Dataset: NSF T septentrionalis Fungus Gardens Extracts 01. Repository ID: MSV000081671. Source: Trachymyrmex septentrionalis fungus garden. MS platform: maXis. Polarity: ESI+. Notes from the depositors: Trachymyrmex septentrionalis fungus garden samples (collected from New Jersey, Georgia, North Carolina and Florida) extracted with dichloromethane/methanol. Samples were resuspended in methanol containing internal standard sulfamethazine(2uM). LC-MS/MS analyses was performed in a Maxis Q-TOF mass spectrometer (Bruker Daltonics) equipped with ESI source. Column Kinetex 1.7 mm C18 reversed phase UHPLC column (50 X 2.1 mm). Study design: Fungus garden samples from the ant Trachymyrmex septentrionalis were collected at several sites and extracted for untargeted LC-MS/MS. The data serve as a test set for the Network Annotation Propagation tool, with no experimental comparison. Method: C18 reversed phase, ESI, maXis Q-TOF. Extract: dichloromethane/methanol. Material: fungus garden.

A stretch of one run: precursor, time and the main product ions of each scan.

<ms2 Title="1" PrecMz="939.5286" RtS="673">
<mz>211.1494 351.3347 493.3298 506.3221 533.2098 567.1979 568.1960 585.2085 610.2932 617.2385 629.2538 630.2252 642.1897 644.2138 661.2249 661.4349 662.2266 663.2758 879.6348 919.5436 920.5708 935.5576 936.5543 936.6901 937.5059 937.5836 937.6855 939.5205</mz>
<rel_int>9 9 9 9 9 11 10 17 9 10 19 9 9 10 100 9 63 10 10 14 10 10 12 9 11 24 18 47</rel_int>
</ms2>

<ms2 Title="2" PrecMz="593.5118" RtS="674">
<mz>228.2104 252.1188 252.2069 275.2748 310.3117 350.9927 435.3151 443.3423 524.4420 542.4587 557.4349 560.5842 576.4492 590.3609 590.5662 591.5284 593.5078</mz>
<rel_int>10 4 7 7 6 13 9 10 6 9 5 8 5 11 8 45 100</rel_int>
</ms2>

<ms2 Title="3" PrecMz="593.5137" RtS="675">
<mz>179.1767 195.0946 195.1398 251.2000 255.9665 291.2772 292.2457 309.3224 310.8736 312.1869 313.2001 319.1866 333.1213 353.2405 407.2468 452.0269 452.4233 475.2408 533.2670 543.6026 553.4125 573.5705 590.3897 590.4832 591.3000 591.4504 591.5272 593.5120</mz>
<rel_int>9 10 8 8 10 6 8 13 6 12 8 12 7 10 6 10 6 9 9 9 7 7 9 9 10 9 25 100</rel_int>
</ms2>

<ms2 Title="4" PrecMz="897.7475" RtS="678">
<mz>179.1517 259.0407 300.0215 314.0675 330.1498 338.0953 356.1883 376.1790 445.3041 489.3955 493.4383 539.2403 540.2446 549.3484 551.2677 563.2581 599.4946 622.2940 623.2839 711.3925 808.0397 833.6858 842.0573 893.7109 894.8827 895.6585 895.7200 897.7451</mz>
<rel_int>22 13 14 14 21 13 16 15 14 16 18 57 31 14 17 16 31 26 39 20 17 16 15 14 20 38 64 100</rel_int>
</ms2>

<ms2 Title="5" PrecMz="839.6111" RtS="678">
<mz>205.0173 219.0969 290.2556 410.2222 427.2418 454.3386 479.3692 490.4010 503.2417 539.2761 557.5336 565.2350 597.4783 613.4580 691.5172 692.4872 706.5313 707.4968 707.5279 720.5626 744.4982 773.5998 781.5441 807.9978 836.0778 837.5846 837.6431 839.6070</mz>
<rel_int>13 10 13 11 11 13 18 11 10 13 11 17 27 13 11 25 14 16 14 10 13 11 10 32 14 18 18 100</rel_int>
</ms2>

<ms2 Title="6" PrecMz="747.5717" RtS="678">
<mz>201.1226 204.1371 230.1918 243.2143 247.0625 298.2607 301.0005 321.1740 336.2556 350.3466 351.3105 377.2472 445.2954 459.3850 545.4199 553.4529 608.7829 635.2891 659.5266 667.9645 686.6483 696.5359 704.4708 725.4638 744.6069 745.5730 745.6189 747.5685</mz>
<rel_int>15 14 10 11 13 15 14 18 12 15 15 12 12 9 22 14 11 10 13 11 12 12 12 10 11 29 28 100</rel_int>
</ms2>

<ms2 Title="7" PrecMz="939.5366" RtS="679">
<mz>274.1087 274.2445 313.2763 514.2552 554.2747 558.2132 629.2318 630.2408 660.2096 661.2265 662.2466 663.2578 664.2234 812.6320 834.5500 837.8967 850.5514 852.5395 875.6401 893.5700 919.5565 920.5590 934.4456 935.5817 935.7153 936.7588 937.5637 939.5236</mz>
<rel_int>7 7 6 6 8 11 61 34 11 100 24 6 11 9 6 8 7 7 6 8 8 8 7 9 7 9 29 59</rel_int>
</ms2>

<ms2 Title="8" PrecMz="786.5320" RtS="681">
<mz>184.0760 185.0970 191.1343 439.1978 495.2678 495.5298 496.2642 497.2945 551.3269 552.3282 553.3338 554.3317 575.5105 607.3898 608.3883 609.3947 663.4560 664.4542 665.4506 784.5378</mz>
<rel_int>3 4 3 5 48 3 5 5 80 35 9 5 4 100 51 7 30 15 6 4</rel_int>
</ms2>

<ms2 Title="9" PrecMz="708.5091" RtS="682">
<mz>439.2110 440.2192 495.2615 496.2710 522.4324 551.3248 552.3347 553.3190 607.3867 608.3926 609.3831 663.4500 664.4606 691.9146</mz>
<rel_int>8 3 51 11 3 79 34 8 100 49 6 21 15 3</rel_int>
</ms2>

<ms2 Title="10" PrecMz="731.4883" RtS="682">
<mz>227.1788 269.2528 293.2647 309.2830 335.2190 476.0042 495.2678 496.2820 551.3380 607.3925 608.4277 647.4141 648.4205 648.4466 662.4359 663.4476 678.6171 686.4399 686.9395 687.4395 688.4356 689.4451 691.1218 692.4155 706.3770 720.3648 722.3593 723.3798</mz>
<rel_int>7 13 7 14 7 7 17 7 12 15 8 13 7 7 7 12 11 53 7 100 16 8 8 14 9 8 12 10</rel_int>
</ms2>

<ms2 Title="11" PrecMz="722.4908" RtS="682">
<mz>383.1458 439.2000 495.2641 496.2655 551.3272 552.3312 553.3301 607.3895 608.3943 609.3995 663.4514 664.4526 665.4626 685.4319</mz>
<rel_int>3 5 48 20 100 32 4 73 30 6 16 13 4 54</rel_int>
</ms2>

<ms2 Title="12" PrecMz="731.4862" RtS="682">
<mz>193.1554 248.0322 262.0542 335.2376 351.3566 495.2531 551.3321 552.3341 599.4899 607.3894 647.4164 648.4250 662.5204 663.4507 663.4918 685.4148 686.4362 687.4393 688.4399 688.8131 691.9040 692.4318 696.3334 698.1331 704.3384 715.5717 720.3790 723.3801</mz>
<rel_int>7 12 9 8 10 9 20 6 8 11 29 11 8 6 10 7 52 100 39 8 16 10 8 9 8 7 17 8</rel_int>
</ms2>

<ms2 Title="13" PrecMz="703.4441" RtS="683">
<mz>207.2224 255.1726 263.1226 355.3438 360.0295 428.3568 431.3896 462.2988 496.2756 551.3264 551.3614 551.5401 607.3934 685.4335 686.4273 687.4281 687.4685 699.5062 700.6113 701.3951</mz>
<rel_int>8 13 7 8 7 13 13 7 7 14 5 8 17 100 33 9 5 7 8 8</rel_int>
</ms2>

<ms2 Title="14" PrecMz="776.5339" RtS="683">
<mz>184.0707 261.2248 355.0731 379.1649 439.2165 440.4526 495.2752 496.2710 499.3938 523.3303 551.3232 551.4037 552.3297 552.3723 553.3275 607.3875 608.3945 609.4135 610.3908 625.3896 629.2470 663.4525 664.4574 665.4594 693.9946 773.3677 773.4772 774.3549</mz>
<rel_int>5 5 6 5 5 5 44 7 5 5 83 7 31 5 7 100 29 7 6 5 5 55 10 10 24 7 6 6</rel_int>
</ms2>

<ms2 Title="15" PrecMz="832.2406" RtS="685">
<mz>173.0878 225.0413 239.0941 240.0971 259.1602 266.9944 281.0523 299.0575 341.0168 342.0197 355.0687 356.0712 357.0724 359.0241 360.0244 361.0342 415.0375 429.0962 431.0907 489.0553 565.3495 579.3461 664.4590 691.4863 705.4913 706.5055 829.6779 830.6037</mz>
<rel_int>6 5 24 11 6 6 26 41 6 7 100 30 13 13 8 7 34 9 9 5 5 6 5 11 8 12 7 7</rel_int>
</ms2>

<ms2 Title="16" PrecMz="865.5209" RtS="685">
<mz>202.1301 204.1261 205.1787 238.0848 257.2263 355.0694 359.0240 406.3852 482.2954 543.2535 554.0091 575.4252 587.2280 588.2203 589.2450 592.2606 601.5226 605.2477 611.4400 619.4587 729.6302 730.5906 735.5049 802.5308 862.6294 863.6601 863.7187 865.5139</mz>
<rel_int>4 5 5 8 6 14 10 4 4 5 5 4 100 28 4 4 4 9 4 4 4 4 4 4 6 8 5 16</rel_int>
</ms2>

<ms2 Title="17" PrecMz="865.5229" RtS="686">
<mz>227.0235 233.2309 237.0907 281.0585 283.1682 286.0093 299.0565 299.0860 300.0728 301.0638 311.0746 355.0690 356.0710 359.0276 361.0222 368.1590 377.1720 407.2093 440.3353 499.2521 587.2260 588.2252 589.2363 605.2351 807.6392 863.5593 863.6801 865.5215</mz>
<rel_int>4 4 6 4 4 4 7 4 4 4 4 10 7 7 4 5 5 4 6 6 100 33 10 13 4 5 5 8</rel_int>
</ms2>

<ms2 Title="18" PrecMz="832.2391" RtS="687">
<mz>207.0341 221.0835 222.0892 225.0438 239.0939 240.0941 267.0024 281.0501 282.0520 285.0093 299.0617 300.0623 301.0581 341.0191 355.0692 356.0698 357.0664 359.0277 360.0306 400.9835 415.0362 416.0368 417.0273 418.9938 429.0906 430.0892 489.0494 503.1047</mz>
<rel_int>5 14 6 12 35 6 5 11 7 15 58 13 5 9 100 37 18 23 5 5 22 12 5 8 11 6 8 9</rel_int>
</ms2>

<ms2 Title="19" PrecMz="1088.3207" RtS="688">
<mz>223.0697 237.0806 239.0814 281.0489 282.0508 299.0641 300.0556 341.0220 355.0702 356.0710 357.0637 359.0247 360.0220 361.0237 371.0961 372.1003 373.0846 375.0774 415.0363 417.0323 418.9985 429.0836 430.0875 431.0802 445.1210 446.1236 447.1063 503.1049</mz>
<rel_int>18 60 21 33 19 37 11 15 100 52 40 25 20 12 47 22 16 13 20 14 11 34 15 17 34 26 15 18</rel_int>
</ms2>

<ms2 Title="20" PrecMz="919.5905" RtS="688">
<mz>355.0699 551.2670 568.2316 569.2133 579.2510 580.2675 581.2656 587.2362 601.5179 606.2687 607.2515 608.2523 609.2619 637.2539 639.2828 640.2799 641.2920 642.3033 643.3012 790.0158 799.5541 858.5560 885.5401 886.5577 915.6830 916.6731 917.5722 919.5932</mz>
<rel_int>5 5 4 22 9 5 10 5 6 4 9 3 7 5 17 24 43 16 5 4 4 5 9 5 6 4 23 100</rel_int>
</ms2>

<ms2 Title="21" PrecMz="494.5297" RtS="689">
<mz>185.0709 251.2353 299.1511 305.7903 309.2706 322.1644 378.1282 425.4558 452.3080 492.3674 492.4519 494.5292</mz>
<rel_int>8 8 8 4 8 6 8 8 10 6 5 100</rel_int>
</ms2>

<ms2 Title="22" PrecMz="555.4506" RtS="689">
<mz>187.0879 223.0673 285.0122 287.0126 315.1815 355.0703 552.5511 553.2337 553.3912 553.4291 555.4526</mz>
<rel_int>6 10 6 9 4 17 5 3 4 5 100</rel_int>
</ms2>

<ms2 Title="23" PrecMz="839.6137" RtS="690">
<mz>239.0938 241.0958 300.0606 300.0930 301.0611 342.0191 355.0628 356.0645 357.0762 358.0829 359.0709 417.0302 419.0292 432.0814 491.2117 503.2409 504.2427 521.2449 565.2433 566.2523 576.5128 780.5576 835.6738 836.6536 837.2311 837.5850 837.6740 839.6067</mz>
<rel_int>15 9 7 5 8 11 6 11 4 6 7 5 8 4 5 49 9 9 100 7 6 5 5 12 5 8 12 33</rel_int>
</ms2>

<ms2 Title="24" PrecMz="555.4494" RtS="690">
<mz>205.0688 225.0464 268.9935 285.0159 286.0033 299.0512 318.9922 358.1043 373.0740 409.2382 489.1060 535.3898 551.4673 552.4598 552.5554 553.3449 553.8918 555.4511</mz>
<rel_int>4 5 3 6 4 3 3 2 3 4 2 3 5 4 6 8 2 100</rel_int>
</ms2>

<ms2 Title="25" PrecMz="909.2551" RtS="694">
<mz>221.0832 225.0426 239.0947 281.0531 299.0604 300.0607 341.0172 355.0689 356.0736 357.0715 359.0290 360.0263 415.0444 429.0862 430.0911 431.0840 432.0792 538.2576 539.2576 557.2202 566.2413 608.2495 625.2595 626.2681 627.2661 887.5631 905.5657 906.5781</mz>
<rel_int>30 43 23 18 67 24 41 100 40 17 77 47 18 73 46 32 19 31 18 22 16 27 33 58 18 25 48 20</rel_int>
</ms2>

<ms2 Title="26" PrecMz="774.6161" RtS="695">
<mz>185.0437 227.0293 233.1925 243.0805 282.0601 299.0679 357.2410 362.2677 383.2845 429.0982 430.0891 519.3606 521.4186 529.4963 639.7612 667.6428 706.6290 707.6326 708.6462 722.5772 728.6277 729.6024 730.6437 738.3419 758.8528 770.4949 771.6039 772.6663</mz>
<rel_int>5 5 8 5 7 8 4 4 5 6 5 4 4 4 4 5 100 56 10 4 6 4 4 4 4 4 10 11</rel_int>
</ms2>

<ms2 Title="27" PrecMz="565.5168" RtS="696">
<mz>207.1735 226.2140 264.2685 266.9937 282.2785 283.2779 327.3387 333.2694 399.1604 429.9212 451.4876 465.2957 518.4785 530.4681 533.7526 562.5266 562.5988 563.3716 563.5413 565.5234</mz>
<rel_int>5 13 20 6 25 4 7 7 8 3 9 9 7 7 6 29 6 6 11 100</rel_int>
</ms2>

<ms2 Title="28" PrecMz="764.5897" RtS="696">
<mz>230.1770 290.2090 357.0659 365.2393 380.1989 406.2465 433.3093 439.2243 454.2229 540.2288 608.4523 608.5065 639.9782 652.4729 693.9897 694.6071 701.5799 706.6282 707.5474 707.6366 708.6279 709.6859 717.6185 724.6365 733.6007 761.5931 762.5986 764.5980</mz>
<rel_int>4 4 4 3 6 4 4 3 5 6 3 4 5 3 4 6 5 100 4 38 6 4 4 3 4 10 17 12</rel_int>
</ms2>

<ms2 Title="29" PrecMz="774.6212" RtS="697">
<mz>173.1295 224.0648 227.1242 355.0714 356.0649 401.3445 423.3623 440.1988 600.4428 615.5883 648.5530 672.6152 693.9828 706.6328 707.6336 708.6439 710.5769 712.6375 715.6195 728.6165 771.5433 772.5558 772.6793</mz>
<rel_int>3 3 3 7 4 4 5 3 4 3 3 4 6 100 30 15 3 4 3 14 3 4 7</rel_int>
</ms2>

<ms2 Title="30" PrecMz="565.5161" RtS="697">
<mz>208.2049 209.2150 214.1445 238.2423 252.2683 264.2673 269.0916 282.2757 309.3244 310.3153 328.3491 393.2584 405.9721 453.7989 465.2125 530.5306 533.5003 562.4318 562.5347 563.3224 563.4641 563.5305 565.5143</mz>
<rel_int>15 10 5 8 6 16 10 7 14 12 7 5 6 6 5 5 7 6 7 5 5 11 100</rel_int>
</ms2>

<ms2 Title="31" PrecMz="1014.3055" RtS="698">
<mz>237.0772 237.1550 238.0792 239.0957 297.0905 299.0671 300.0840 344.0063 345.0333 355.0708 356.0663 357.0635 358.0687 359.0248 368.1594 407.1857 415.0244 416.0309 429.0866 430.0963 432.0767 442.3334 445.1243 447.0846 599.4277 608.9825 728.9127 1012.7498</mz>
<rel_int>21 12 16 24 13 33 12 12 13 100 67 22 19 28 15 18 16 13 58 36 25 12 18 13 14 14 17 13</rel_int>
</ms2>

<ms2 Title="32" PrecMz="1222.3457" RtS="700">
<mz>221.0836 223.0593 239.0948 240.1163 267.0005 289.0053 299.0629 300.0650 303.0244 341.0105 342.0217 355.0674 356.0678 357.0643 358.0578 359.0314 371.1012 372.1095 373.1046 429.0842 430.0865 431.0914 432.0859 445.1159 446.1147 503.1183 689.1609 915.5396</mz>
<rel_int>9 22 9 9 10 9 25 13 11 33 13 100 22 34 11 58 34 40 22 62 33 33 19 31 23 15 11 9</rel_int>
</ms2>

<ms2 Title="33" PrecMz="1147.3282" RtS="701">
<mz>226.0468 281.0496 285.0127 297.0796 299.0610 300.0621 301.0555 341.0200 342.0140 355.0680 356.0704 357.0685 359.0273 360.0272 361.0244 371.0998 372.1075 373.0934 375.0746 415.0352 429.0906 430.0885 431.0848 445.1248 446.1151 447.1126 503.1139 505.1141</mz>
<rel_int>8 13 9 6 23 8 7 10 7 100 37 19 32 8 11 53 13 23 9 12 40 17 15 16 13 9 10 6</rel_int>
</ms2>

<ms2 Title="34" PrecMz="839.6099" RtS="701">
<mz>189.1616 262.2543 264.2433 313.2068 319.2163 327.0870 343.2191 347.2986 355.0604 485.4040 561.2819 564.2518 565.2524 590.5565 597.4975 598.7197 624.2290 664.6152 682.6346 706.6096 728.5601 780.5515 835.6147 835.7051 837.5886 837.6434 837.7076 839.6146</mz>
<rel_int>9 10 11 11 8 14 11 10 9 13 15 10 14 9 12 8 12 11 18 16 8 9 12 8 16 25 9 100</rel_int>
</ms2>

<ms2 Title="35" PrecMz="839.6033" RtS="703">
<mz>203.1272 217.1154 249.1839 267.0013 274.1017 301.0481 319.2356 355.0826 410.2020 567.3578 582.3991 597.5045 644.5857 647.4007 691.4806 692.3875 705.5002 706.6358 707.6245 718.6064 777.6017 783.2192 793.2840 835.5852 836.6315 837.5981 837.6545 839.6127</mz>
<rel_int>9 8 7 8 8 7 8 8 9 7 9 6 7 6 6 7 9 11 18 6 6 7 7 6 17 7 14 100</rel_int>
</ms2>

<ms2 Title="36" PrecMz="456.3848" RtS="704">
<mz>173.1267 191.0841 382.4183 437.3029 456.3824</mz>
<rel_int>6 9 12 4 100</rel_int>
</ms2>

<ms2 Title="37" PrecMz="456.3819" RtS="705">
<mz>190.0859 205.1394 411.2824 413.7758 447.6919 456.3811</mz>
<rel_int>9 8 6 3 6 100</rel_int>
</ms2>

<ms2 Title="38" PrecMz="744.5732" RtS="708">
<mz>187.1138 189.1615 252.9617 331.1786 331.2033 334.0899 334.1985 340.2845 380.3047 419.2809 481.4476 521.3208 606.9381 621.5971 633.8890 668.5582 676.5935 676.6737 677.5948 678.5916 685.6131 698.5953 708.5336 710.5351 711.5894 741.4256 741.5784 742.6559</mz>
<rel_int>11 10 9 7 12 8 8 11 8 7 8 8 7 8 10 8 100 9 76 18 9 7 9 11 6 9 15 8</rel_int>
</ms2>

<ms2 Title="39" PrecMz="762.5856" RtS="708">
<mz>184.0704 185.0821 195.0051 260.2034 266.9991 286.0085 306.1358 325.2864 340.1760 346.1705 351.0948 351.2179 418.2611 419.1075 446.2481 474.3129 482.3130 538.3304 649.6736 650.4586 651.4663 697.5306 706.6311 713.4926 732.5812 759.6509 760.5869 762.5860</mz>
<rel_int>28 14 12 15 11 13 10 12 11 10 10 13 20 10 11 12 13 17 12 50 14 11 31 12 17 12 16 100</rel_int>
</ms2>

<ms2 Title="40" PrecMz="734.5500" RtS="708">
<mz>193.1962 215.1423 219.2102 349.2340 365.2722 419.3245 435.3267 461.2003 477.3618 479.3306 480.3080 525.5224 526.1572 554.0064 576.5297 617.5164 619.5295 624.4942 674.6718 676.5865 677.5917 697.5337 701.5424 730.5331 731.5925 731.6483 732.5498 732.6110</mz>
<rel_int>11 10 9 11 14 7 11 13 11 15 7 8 9 7 13 7 12 8 8 100 44 11 8 9 19 18 10 22</rel_int>
</ms2>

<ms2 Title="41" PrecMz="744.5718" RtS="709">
<mz>251.1391 284.2094 300.2072 317.1412 317.2207 322.2298 363.2766 378.3167 392.3039 462.2147 569.5067 633.6120 647.4584 651.5353 674.6156 675.5378 676.5794 677.0387 677.5848 678.5773 680.5690 682.2207 695.5389 698.5627 728.5452 741.5731 742.5889 742.7114</mz>
<rel_int>5 4 6 8 4 10 6 5 5 4 5 5 4 6 6 8 100 5 54 17 5 6 7 6 6 4 8 6</rel_int>
</ms2>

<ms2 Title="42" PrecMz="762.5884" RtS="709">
<mz>195.0031 237.1460 245.1925 316.1243 368.2761 406.4026 484.3100 502.4054 522.3354 538.3432 540.9659 564.0134 594.4011 598.9325 606.4703 621.4916 631.4832 632.4701 650.4575 651.4680 701.5775 706.6233 707.6642 758.5855 759.5979 760.6063 760.6519 762.5800</mz>
<rel_int>34 16 17 18 18 15 17 16 21 15 17 14 15 14 23 26 15 19 48 19 18 31 15 14 30 27 13 100</rel_int>
</ms2>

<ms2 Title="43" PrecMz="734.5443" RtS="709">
<mz>264.2722 303.3127 326.3104 341.1767 449.3107 455.2592 477.3279 478.3277 510.4647 592.5513 593.2970 631.5654 640.4901 665.5234 673.6173 675.5629 676.5871 677.5875 678.6149 679.5898 690.1185 697.5089 700.5826 731.5125 731.5846 732.4703 732.5813 732.6575</mz>
<rel_int>7 11 10 8 7 7 6 8 12 9 8 8 9 8 7 10 100 56 13 14 8 11 9 12 11 7 10 13</rel_int>
</ms2>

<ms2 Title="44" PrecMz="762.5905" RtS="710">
<mz>195.0004 218.1953 277.1653 357.0651 360.0428 361.3204 363.1403 394.3229 435.3762 441.1691 480.3593 504.3634 539.3475 567.5366 604.4597 607.2545 631.4791 650.4639 656.5941 701.5500 705.8036 706.6272 726.6121 759.4453 759.5818 760.6381 761.0389 762.5943</mz>
<rel_int>13 13 19 12 12 13 14 13 12 14 13 14 21 12 14 14 14 31 14 16 13 48 13 18 25 26 17 100</rel_int>
</ms2>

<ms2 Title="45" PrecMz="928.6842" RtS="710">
<mz>175.1104 225.0451 226.0364 233.0910 355.0744 362.1529 375.2175 381.1736 412.2248 461.3820 592.2750 622.3741 646.4080 651.2732 652.3227 691.5269 823.0499 866.6653 885.6959 907.5130 924.7638 925.5481 925.6973 925.7674 926.5475 926.6558 926.7026 928.6820</mz>
<rel_int>5 7 6 6 7 5 5 6 7 5 5 6 5 11 6 5 10 7 5 6 7 20 9 7 9 12 6 100</rel_int>
</ms2>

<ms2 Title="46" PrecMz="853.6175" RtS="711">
<mz>215.1357 245.2300 275.2743 285.0965 299.0583 323.2953 327.1014 345.0015 359.0371 373.2792 421.2582 429.0916 436.7857 439.0416 453.3303 492.3902 554.2067 573.4420 634.4374 701.4799 717.6014 807.9996 816.7061 849.6654 850.7708 851.6091 851.6725 853.6182</mz>
<rel_int>11 11 10 11 11 12 14 10 10 11 11 10 13 12 11 12 15 11 22 10 11 16 12 21 14 27 22 100</rel_int>
</ms2>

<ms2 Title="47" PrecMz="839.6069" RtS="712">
<mz>177.0866 181.0477 224.0680 241.0989 259.2441 291.2283 292.2193 383.1875 413.3457 488.4462 518.2617 597.4984 626.4807 691.4785 693.4898 701.6068 707.4980 721.4863 751.6767 775.6158 778.9379 793.6509 836.4260 836.5616 836.6568 837.5938 837.6535 839.6055</mz>
<rel_int>4 6 7 4 7 4 4 5 4 4 5 4 6 5 8 5 5 12 5 4 8 7 4 4 6 5 8 100</rel_int>
</ms2>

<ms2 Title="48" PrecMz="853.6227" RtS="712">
<mz>224.0556 253.1922 283.0182 285.0107 303.0282 357.0672 360.0223 430.3264 460.2685 571.4303 598.4742 627.4377 750.6574 795.0883 795.6090 807.9842 809.0079 809.0882 837.6791 849.6919 850.6057 850.6741 850.7744 851.5208 851.5833 851.6164 851.6937 853.6206</mz>
<rel_int>8 11 8 9 10 9 9 7 7 8 8 8 7 12 8 26 10 10 8 12 8 17 18 13 9 16 14 100</rel_int>
</ms2>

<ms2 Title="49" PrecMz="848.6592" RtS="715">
<mz>189.1634 193.0790 248.0296 285.0080 307.2106 351.3392 355.0641 364.3517 373.2362 386.9858 462.3654 587.2892 703.4850 705.5018 706.5035 707.6713 709.5910 717.4579 789.5173 801.6127 808.0123 809.0231 831.6351 844.1199 845.6546 845.7468 846.6187 848.6628</mz>
<rel_int>6 8 7 7 5 8 9 6 7 6 6 7 11 37 13 7 6 6 6 6 28 10 7 6 14 7 13 100</rel_int>
</ms2>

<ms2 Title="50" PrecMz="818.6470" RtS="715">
<mz>231.1013 234.1451 306.1226 420.3365 429.3643 440.3758 447.2851 552.4155 579.3677 594.3963 638.9485 677.6374 689.5600 691.4897 706.5266 707.5199 708.5272 747.4691 750.6618 751.6259 761.6144 765.5662 815.5631 815.6367 816.5508 816.6196 816.6648 818.6401</mz>
<rel_int>12 22 14 12 12 21 13 15 15 26 13 11 11 35 49 16 11 14 17 16 17 12 18 39 13 13 23 100</rel_int>
</ms2>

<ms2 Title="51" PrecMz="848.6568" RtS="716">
<mz>190.0993 215.1675 281.0571 287.1693 299.0700 353.2207 355.0684 437.3401 482.2992 576.5370 579.3470 616.9671 642.9980 665.6161 705.5119 706.5017 736.5137 781.5591 808.0080 810.5816 832.6395 844.5870 844.6892 845.5864 845.6712 846.6570 846.7001 848.6591</mz>
<rel_int>4 6 4 5 5 4 5 4 6 4 8 4 4 4 8 5 4 5 16 7 7 4 5 8 14 4 4 100</rel_int>
</ms2>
